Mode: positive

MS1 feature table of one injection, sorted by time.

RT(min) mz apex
5.54 821.222 8.1e0
5.55 130.005 6.1e0
5.55 151.951 3.0e0
5.56 110.020 2.3e1
5.56 112.513 5.1e0
5.56 117.959 6.1e0
5.58 100.506 1.4e1
5.59 145.931 2.0e1
5.59 101.011 3.0e0
5.60 115.966 1.2e1
5.60 169.975 1.1e1
5.61 258.894 6.1e0
5.62 112.959 1.4e1
5.64 241.877 7.1e0
5.65 114.974 1.5e1
5.66 912.180 3.0e0
5.67 144.982 5.3e0
5.67 147.969 3.0e0
5.68 143.961 1.0e1
5.68 258.883 6.2e0
5.69 236.936 1.4e1
5.69 111.518 9.1e0
5.70 102.019 7.7e0
5.70 860.195 4.1e0
5.72 154.999 1.0e1
5.72 671.180 7.8e0
5.73 165.986 4.1e0
5.73 772.211 2.7e1
5.73 143.039 7.1e0
5.74 169.985 1.4e1
5.74 102.010 8.1e0
5.77 169.978 1.6e1
5.77 1004.058 2.0e0
5.78 282.914 2.0e0
5.79 114.970 1.3e1
5.80 258.888 1.1e1
5.80 102.028 8.0e0
5.81 182.967 9.7e0
5.82 468.229 1.9e1
5.84 117.933 7.1e0
5.84 165.981 4.1e0
5.84 139.990 1.2e1
5.84 463.124 4.1e0
5.85 171.990 1.2e1
5.85 165.029 1.0e1
5.86 110.017 1.7e1
5.86 579.132 5.6e0
5.86 187.959 4.1e0
5.86 984.691 2.1e0
5.87 100.013 1.2e1
5.88 112.951 6.2e0
5.89 237.960 2.8e1
5.89 171.149 7.1e0
5.90 110.016 1.9e1
5.90 145.933 1.4e1
5.90 233.990 1.2e1
5.90 149.953 1.1e1
5.91 139.037 2.2e1
5.92 129.956 4.1e0
5.93 154.986 2.0e1
5.93 169.976 1.9e1
5.93 115.965 1.6e1
5.93 100.508 1.3e1
5.93 112.980 5.1e0
5.94 1461.640 2.2e1
5.94 158.002 2.0e1
5.95 111.983 2.4e1
5.95 171.993 2.0e1
5.95 114.972 1.5e1
5.95 1461.267 1.2e1
5.95 139.983 1.2e1
5.95 154.992 2.1e1
5.96 156.968 2.0e1
5.96 165.985 5.1e0
5.97 110.019 1.9e1
5.97 1048.385 6.5e0
5.98 570.317 7.1e0
5.98 275.892 4.1e0
6.00 112.963 1.2e1
6.02 102.020 8.5e0
6.03 145.928 1.3e1
6.04 699.191 3.9e1
6.05 110.016 1.6e1
6.06 111.517 1.0e1
6.07 159.970 1.6e1
6.09 130.011 1.2e1
6.09 100.009 4.1e0
6.10 149.949 1.1e1
6.11 112.520 8.1e0
6.11 147.971 5.1e0
6.11 629.133 1.7e1
6.12 100.510 1.5e1
6.12 117.934 9.3e0
6.13 113.012 7.1e0
6.13 101.013 3.0e0
6.14 102.014 1.0e1
6.14 111.522 9.3e0
6.15 169.973 2.3e1
6.15 111.987 2.0e1
6.16 158.001 2.5e1
6.16 114.969 1.4e1
6.16 115.965 1.4e1
6.16 145.933 1.6e1
6.16 211.128 1.6e1
6.18 171.990 1.4e1
6.20 156.972 1.6e1
6.21 145.930 1.2e1
6.21 1419.843 2.0e0
6.22 112.958 1.6e1
6.22 357.128 4.1e0
6.22 821.282 3.0e0
6.22 112.016 3.3e1
6.22 342.313 3.3e1
6.22 142.970 1.1e1
6.22 239.080 2.0e0
6.25 140.992 7.1e0
6.25 171.153 5.1e0
6.26 100.954 2.0e0
6.27 115.963 1.9e1
6.27 111.982 1.7e1
6.27 149.949 1.0e1
6.27 160.974 3.0e0
6.28 171.995 1.8e1
6.28 169.972 1.4e1
6.28 175.141 4.7e0
6.29 159.969 1.9e1
6.31 124.950 6.1e0
6.31 129.957 3.0e0
6.32 114.972 1.0e1
6.32 138.985 4.1e0
6.33 145.928 1.7e1
6.33 100.507 1.5e1
6.33 209.155 7.1e0
6.33 113.015 5.3e0
6.33 114.066 3.0e0
6.33 146.979 2.0e0
6.34 171.993 1.7e1
6.35 102.134 3.0e0
6.35 138.960 3.0e0
6.36 147.972 4.1e0
6.37 142.987 5.9e0
6.38 111.984 1.9e1
6.38 187.964 5.1e0
6.40 157.999 2.7e1
6.40 102.013 1.1e1
6.40 303.877 7.1e0
6.40 140.957 4.3e0
6.41 114.967 1.4e1
6.41 111.520 1.2e1
6.42 431.219 3.0e0
6.43 154.990 1.7e1
6.43 199.985 9.1e0
6.44 810.259 3.0e0
6.44 809.199 3.0e0
6.44 102.505 3.0e0
6.44 125.962 3.0e0
6.44 130.006 9.4e0
6.44 126.956 8.1e0
6.44 176.974 7.1e0
6.45 100.011 7.9e0
6.45 853.300 2.0e0
6.46 156.965 1.5e1
6.46 274.853 3.0e0
6.49 137.990 7.8e0
6.49 102.091 5.1e0
6.49 139.021 3.0e0
6.49 145.928 1.6e1
6.50 130.007 8.5e0
6.50 146.984 7.1e0
6.50 102.125 4.8e0
6.51 115.966 1.8e1
6.51 117.955 9.0e0
6.51 236.162 2.0e0
6.52 124.950 4.7e0
6.53 102.012 9.1e0
6.53 1919.092 2.0e0
6.54 102.507 3.0e0
6.55 159.968 1.8e1
6.55 129.950 5.1e0
6.55 139.986 1.5e1
6.57 111.982 2.0e1
6.57 110.521 4.1e0
6.58 112.968 9.6e0
6.58 143.043 5.1e0
6.58 112.521 4.1e0
6.59 145.932 1.7e1
6.59 154.990 1.6e1
6.59 116.972 5.1e0
6.59 109.978 3.0e0
6.59 114.067 2.0e0
6.60 549.295 2.3e1
6.60 800.297 1.7e1
6.60 100.509 1.5e1
6.61 729.346 8.1e0
6.62 140.958 3.3e0
6.62 142.955 3.0e0
6.63 147.969 7.1e0
6.64 112.960 2.2e1
6.64 117.958 9.2e0
6.64 137.990 5.9e0
6.65 110.019 2.3e1
6.66 112.016 3.6e1
6.66 113.019 7.1e0
6.66 149.023 5.1e0
6.67 159.962 1.4e1
6.67 124.950 3.0e0
6.68 115.961 2.1e1
6.69 171.990 1.8e1
6.72 101.009 3.0e0
6.73 117.955 1.2e1
6.73 130.010 8.1e0
6.73 108.961 2.0e0
6.75 111.522 1.2e1
6.75 171.148 7.1e0
6.75 153.979 3.0e0
6.76 241.886 1.9e1
6.76 102.010 6.9e0
6.76 131.964 4.4e0
6.77 156.969 1.9e1
6.77 180.988 2.0e0
6.78 110.017 2.3e1
6.78 112.965 1.8e1
6.78 176.973 7.1e0
6.79 285.176 1.1e1
6.79 140.998 5.1e0
6.80 115.966 1.7e1
6.81 111.984 2.2e1
6.81 182.984 1.6e1
6.81 125.960 3.0e0
6.82 139.992 1.2e1
6.82 114.078 4.7e0
6.82 117.936 9.1e0
6.82 126.959 7.1e0
6.83 159.965 1.6e1
6.83 117.959 9.2e0
6.83 195.907 4.1e0
6.83 147.041 3.0e0
6.85 241.882 1.8e1
6.85 145.931 1.3e1
6.85 215.980 3.0e0
6.85 132.972 3.0e0
6.85 1353.749 2.0e0
6.86 112.954 1.6e1
6.86 102.015 1.0e1
6.89 112.519 1.0e1
6.89 129.960 5.1e0
6.89 275.892 5.1e0
6.89 101.508 3.0e0
6.90 147.969 7.1e0
6.90 102.082 3.0e0
6.94 156.963 1.1e1
6.95 139.026 3.0e0
6.96 139.988 1.8e1
6.97 140.991 8.9e0
6.97 208.948 6.2e0
6.97 153.971 6.1e0
6.97 116.969 3.0e0
6.98 157.999 1.9e1
6.99 112.950 1.2e1
6.99 114.974 1.0e1
6.99 1090.841 2.0e0
7.00 110.017 2.1e1
7.00 117.933 1.0e1
7.00 112.969 7.6e0
7.00 171.154 6.1e0
7.01 236.945 1.0e1
7.02 100.008 9.1e0
7.03 149.025 4.1e0
7.04 115.965 1.8e1
7.04 127.970 5.1e0
7.05 303.878 9.1e0
7.05 126.960 7.1e0
7.05 715.060 5.1e0
7.05 102.101 2.0e0
7.06 154.991 2.2e1
7.06 158.002 2.0e1
7.06 199.982 7.1e0
7.06 306.892 3.0e0
7.07 330.077 1.4e1
7.07 130.003 1.3e1
7.07 208.947 7.3e0
7.08 236.158 3.0e0
7.12 147.973 3.0e0
7.13 681.403 3.2e1
7.13 384.150 2.9e1
7.13 382.150 2.2e1
7.13 159.120 2.2e1
7.13 171.999 1.5e1
7.13 145.927 1.4e1
7.13 167.149 1.2e1
7.13 131.085 8.1e0
7.14 267.070 3.4e1
7.14 177.127 3.1e1
7.14 133.101 2.4e1
7.14 135.117 2.0e1
7.14 692.363 1.8e1
7.14 585.400 1.0e1
7.14 114.974 8.6e0
7.14 361.294 8.2e0
7.15 367.184 2.6e1
7.15 325.084 1.2e1
7.15 764.265 1.1e1
7.15 114.078 5.1e0
7.16 163.038 1.5e1
7.16 175.064 7.2e0
7.17 497.152 3.5e1
7.17 117.965 5.4e0
7.18 111.983 2.4e1
7.19 557.161 2.2e1
7.20 143.961 1.2e1
7.20 184.978 1.0e1
7.22 111.520 1.3e1
7.22 140.961 6.2e0
7.23 158.002 1.9e1
7.24 139.989 1.6e1
7.24 303.886 1.1e1
7.24 124.950 4.1e0
7.25 158.007 1.7e1
7.25 100.954 3.0e0
7.26 213.885 4.1e0
7.26 115.967 2.4e1
7.26 163.989 3.0e0
7.28 124.972 3.0e0
7.29 100.509 2.2e1
7.29 169.978 1.9e1
7.29 143.958 1.6e1
7.29 100.018 6.1e0
7.29 306.895 3.2e0
7.30 117.933 9.1e0
7.31 131.965 7.3e0
7.31 176.963 6.1e0
7.31 182.976 1.6e1
7.33 166.983 3.0e0
7.33 202.964 3.0e0
7.34 171.993 1.9e1
7.34 147.966 9.3e0
7.34 101.068 5.1e0
7.34 110.517 4.1e0
7.35 114.969 1.1e1
7.35 112.513 6.0e0
7.36 115.963 2.1e1
7.36 102.091 5.1e0
7.37 112.016 3.7e1
7.38 100.955 2.0e0
7.39 111.981 2.2e1
7.39 145.925 1.4e1
7.39 112.962 1.4e1
7.39 124.959 3.0e0
7.40 158.005 2.4e1
7.40 169.976 2.4e1
7.40 117.958 6.3e0
7.41 236.944 8.1e0
7.42 147.929 3.0e0
7.43 117.932 1.0e1
7.44 112.518 8.1e0
7.44 101.507 6.1e0
7.44 147.968 5.1e0
7.46 140.942 5.1e0
7.46 116.972 4.1e0
7.47 102.025 1.0e1
7.47 137.986 4.1e0
7.48 112.956 1.3e1
7.48 116.976 3.0e0
7.48 127.968 3.0e0
7.49 158.003 1.3e1
7.50 115.966 1.9e1
7.50 102.505 5.1e0
7.50 171.152 3.9e0
7.50 143.042 3.0e0
7.51 241.881 1.2e1
7.51 121.095 5.1e0
7.52 159.963 2.3e1
7.53 285.060 1.1e1
7.53 114.969 1.1e1
7.53 125.968 6.1e0
7.54 171.105 1.5e1
7.54 253.078 1.5e1
7.54 251.068 1.2e1
7.54 779.305 8.1e0
7.55 1097.540 3.3e1
7.55 348.274 3.0e1
7.55 135.117 2.6e1
7.55 161.132 6.4e0
7.56 367.157 3.0e1
7.56 308.093 2.6e1
7.56 133.098 2.5e1
7.56 386.175 2.2e1
7.56 597.295 1.5e1
7.56 696.374 1.0e1
7.57 154.984 1.9e1
7.57 615.295 1.0e1
7.57 178.131 8.1e0
7.58 110.018 3.1e1
7.58 107.085 6.1e0
7.59 139.986 1.2e1
7.59 113.015 1.1e1
7.59 193.118 6.1e0
7.60 143.959 1.3e1
7.60 171.993 1.1e1
7.60 117.930 7.1e0
